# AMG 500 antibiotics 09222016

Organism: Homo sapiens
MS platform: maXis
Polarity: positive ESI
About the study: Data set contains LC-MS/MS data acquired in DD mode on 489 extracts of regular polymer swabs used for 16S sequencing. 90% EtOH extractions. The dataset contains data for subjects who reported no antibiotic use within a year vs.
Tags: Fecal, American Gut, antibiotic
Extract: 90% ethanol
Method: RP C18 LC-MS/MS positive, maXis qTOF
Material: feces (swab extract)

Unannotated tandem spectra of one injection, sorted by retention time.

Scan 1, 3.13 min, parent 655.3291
<msms>
  <Peak moz="121.0652" i="42"/>
  <Peak moz="135.0822" i="14"/>
  <Peak moz="147.0811" i="25"/>
  <Peak moz="161.0969" i="7"/>
  <Peak moz="173.0977" i="17"/>
  <Peak moz="177.1274" i="10"/>
  <Peak moz="225.1273" i="8"/>
  <Peak moz="253.1584" i="10"/>
  <Peak moz="265.1629" i="9"/>
  <Peak moz="293.1913" i="18"/>
  <Peak moz="301.1808" i="8"/>
  <Peak moz="311.2019" i="19"/>
  <Peak moz="339.1959" i="100"/>
  <Peak moz="340.1979" i="21"/>
  <Peak moz="341.2094" i="7"/>
  <Peak moz="357.2067" i="57"/>
  <Peak moz="358.2098" i="9"/>
  <Peak moz="359.2214" i="7"/>
</msms>

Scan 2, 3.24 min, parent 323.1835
<msms>
  <Peak moz="85.0673" i="3"/>
  <Peak moz="87.0497" i="3"/>
  <Peak moz="111.0804" i="3"/>
  <Peak moz="118.0742" i="3"/>
  <Peak moz="120.9972" i="3"/>
  <Peak moz="155.0018" i="3"/>
  <Peak moz="157.1040" i="3"/>
  <Peak moz="189.1294" i="3"/>
  <Peak moz="210.9872" i="3"/>
  <Peak moz="235.0884" i="3"/>
  <Peak moz="237.1232" i="3"/>
  <Peak moz="243.1757" i="3"/>
  <Peak moz="259.0132" i="4"/>
  <Peak moz="261.0766" i="4"/>
  <Peak moz="277.1769" i="3"/>
  <Peak moz="303.1714" i="3"/>
  <Peak moz="321.1481" i="86"/>
  <Peak moz="323.1823" i="100"/>
</msms>

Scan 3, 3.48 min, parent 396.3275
<msms>
  <Peak moz="95.0495" i="1"/>
  <Peak moz="98.0957" i="1"/>
  <Peak moz="119.0860" i="1"/>
  <Peak moz="126.1302" i="1"/>
  <Peak moz="133.1024" i="1"/>
  <Peak moz="206.1902" i="1"/>
  <Peak moz="335.1487" i="1"/>
  <Peak moz="337.1682" i="1"/>
  <Peak moz="337.2000" i="1"/>
  <Peak moz="380.2953" i="1"/>
  <Peak moz="396.3269" i="100"/>
</msms>

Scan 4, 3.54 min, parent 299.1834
<msms>
  <Peak moz="81.0695" i="5"/>
  <Peak moz="91.0585" i="3"/>
  <Peak moz="95.0877" i="2"/>
  <Peak moz="107.0807" i="3"/>
  <Peak moz="119.0845" i="3"/>
  <Peak moz="127.1122" i="2"/>
  <Peak moz="147.1171" i="2"/>
  <Peak moz="158.0796" i="3"/>
  <Peak moz="161.1386" i="2"/>
  <Peak moz="173.0962" i="4"/>
  <Peak moz="185.0999" i="3"/>
  <Peak moz="190.0906" i="3"/>
  <Peak moz="194.2063" i="3"/>
  <Peak moz="225.0275" i="3"/>
  <Peak moz="235.2048" i="4"/>
  <Peak moz="268.0937" i="3"/>
  <Peak moz="280.2266" i="3"/>
  <Peak moz="299.1825" i="100"/>
</msms>

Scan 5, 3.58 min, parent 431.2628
<msms>
  <Peak moz="84.0826" i="1"/>
  <Peak moz="112.0772" i="3"/>
  <Peak moz="161.1328" i="2"/>
  <Peak moz="271.2056" i="1"/>
  <Peak moz="287.1512" i="1"/>
  <Peak moz="412.3217" i="18"/>
  <Peak moz="413.3238" i="4"/>
  <Peak moz="414.3375" i="1"/>
  <Peak moz="431.2621" i="100"/>
</msms>

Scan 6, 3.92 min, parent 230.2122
<msms>
  <Peak moz="85.1003" i="5"/>
  <Peak moz="90.0572" i="5"/>
  <Peak moz="95.0850" i="4"/>
  <Peak moz="107.0849" i="5"/>
  <Peak moz="116.9715" i="3"/>
  <Peak moz="117.0735" i="3"/>
  <Peak moz="118.9452" i="4"/>
  <Peak moz="125.0963" i="4"/>
  <Peak moz="131.0487" i="5"/>
  <Peak moz="148.0850" i="5"/>
  <Peak moz="184.2039" i="4"/>
  <Peak moz="188.0860" i="5"/>
  <Peak moz="198.1844" i="4"/>
  <Peak moz="201.1391" i="5"/>
  <Peak moz="202.2154" i="79"/>
  <Peak moz="212.2022" i="35"/>
  <Peak moz="213.1992" i="5"/>
  <Peak moz="230.2108" i="100"/>
</msms>

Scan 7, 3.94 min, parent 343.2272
<msms>
  <Peak moz="113.1282" i="12"/>
  <Peak moz="121.0650" i="100"/>
  <Peak moz="133.1045" i="26"/>
  <Peak moz="135.1145" i="49"/>
  <Peak moz="137.0600" i="14"/>
  <Peak moz="147.0800" i="22"/>
  <Peak moz="161.0983" i="12"/>
  <Peak moz="162.1014" i="26"/>
  <Peak moz="166.1370" i="12"/>
  <Peak moz="181.1297" i="17"/>
  <Peak moz="221.1859" i="21"/>
  <Peak moz="267.1776" i="14"/>
  <Peak moz="269.1899" i="52"/>
  <Peak moz="270.1919" i="14"/>
  <Peak moz="297.2247" i="20"/>
  <Peak moz="325.2198" i="16"/>
  <Peak moz="340.1622" i="12"/>
  <Peak moz="341.2440" i="13"/>
</msms>

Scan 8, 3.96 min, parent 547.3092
<msms>
  <Peak moz="109.0649" i="4"/>
  <Peak moz="121.0990" i="4"/>
  <Peak moz="133.0991" i="3"/>
  <Peak moz="147.1042" i="4"/>
  <Peak moz="151.1046" i="7"/>
  <Peak moz="171.0706" i="3"/>
  <Peak moz="171.1375" i="6"/>
  <Peak moz="175.1493" i="4"/>
  <Peak moz="187.1443" i="5"/>
  <Peak moz="199.1484" i="3"/>
  <Peak moz="220.1253" i="4"/>
  <Peak moz="229.1606" i="4"/>
  <Peak moz="329.1968" i="4"/>
  <Peak moz="340.1176" i="3"/>
  <Peak moz="422.2050" i="3"/>
  <Peak moz="538.7665" i="4"/>
  <Peak moz="545.3243" i="12"/>
  <Peak moz="547.3117" i="100"/>
</msms>

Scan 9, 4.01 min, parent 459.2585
<msms>
  <Peak moz="111.0810" i="5"/>
  <Peak moz="119.0868" i="10"/>
  <Peak moz="133.0674" i="6"/>
  <Peak moz="144.0651" i="6"/>
  <Peak moz="145.1003" i="6"/>
  <Peak moz="157.0165" i="6"/>
  <Peak moz="159.1164" i="10"/>
  <Peak moz="183.1231" i="10"/>
  <Peak moz="199.1452" i="5"/>
  <Peak moz="269.1933" i="9"/>
  <Peak moz="271.2079" i="8"/>
  <Peak moz="283.2704" i="6"/>
  <Peak moz="327.2339" i="5"/>
  <Peak moz="331.2707" i="9"/>
  <Peak moz="363.3133" i="6"/>
  <Peak moz="398.2441" i="6"/>
  <Peak moz="457.2737" i="5"/>
  <Peak moz="459.2572" i="100"/>
</msms>

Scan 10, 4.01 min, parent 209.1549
<msms>
  <Peak moz="109.1027" i="9"/>
  <Peak moz="123.1199" i="9"/>
  <Peak moz="139.0745" i="10"/>
  <Peak moz="139.1112" i="10"/>
  <Peak moz="180.1117" i="13"/>
  <Peak moz="192.2249" i="4"/>
  <Peak moz="194.1275" i="22"/>
  <Peak moz="209.1529" i="100"/>
</msms>

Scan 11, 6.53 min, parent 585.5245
<msms>
  <Peak moz="81.0874" i="1"/>
  <Peak moz="89.0806" i="1"/>
  <Peak moz="133.1163" i="1"/>
  <Peak moz="135.1450" i="1"/>
  <Peak moz="143.1162" i="1"/>
  <Peak moz="171.1763" i="1"/>
  <Peak moz="177.1507" i="1"/>
  <Peak moz="199.2102" i="1"/>
  <Peak moz="200.2157" i="1"/>
  <Peak moz="283.3261" i="4"/>
  <Peak moz="284.3282" i="1"/>
  <Peak moz="311.3614" i="6"/>
  <Peak moz="312.3665" i="1"/>
  <Peak moz="413.3405" i="2"/>
  <Peak moz="441.3738" i="1"/>
  <Peak moz="583.5026" i="3"/>
  <Peak moz="584.0111" i="2"/>
  <Peak moz="585.5248" i="100"/>
</msms>

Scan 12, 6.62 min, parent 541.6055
<msms>
  <Peak moz="81.1029" i="1"/>
  <Peak moz="87.0828" i="1"/>
  <Peak moz="89.0988" i="3"/>
  <Peak moz="90.1044" i="1"/>
  <Peak moz="93.1091" i="1"/>
  <Peak moz="133.1425" i="3"/>
  <Peak moz="177.1872" i="1"/>
  <Peak moz="397.4270" i="1"/>
  <Peak moz="521.6232" i="1"/>
  <Peak moz="539.5800" i="17"/>
  <Peak moz="540.0840" i="13"/>
  <Peak moz="541.6039" i="100"/>
</msms>
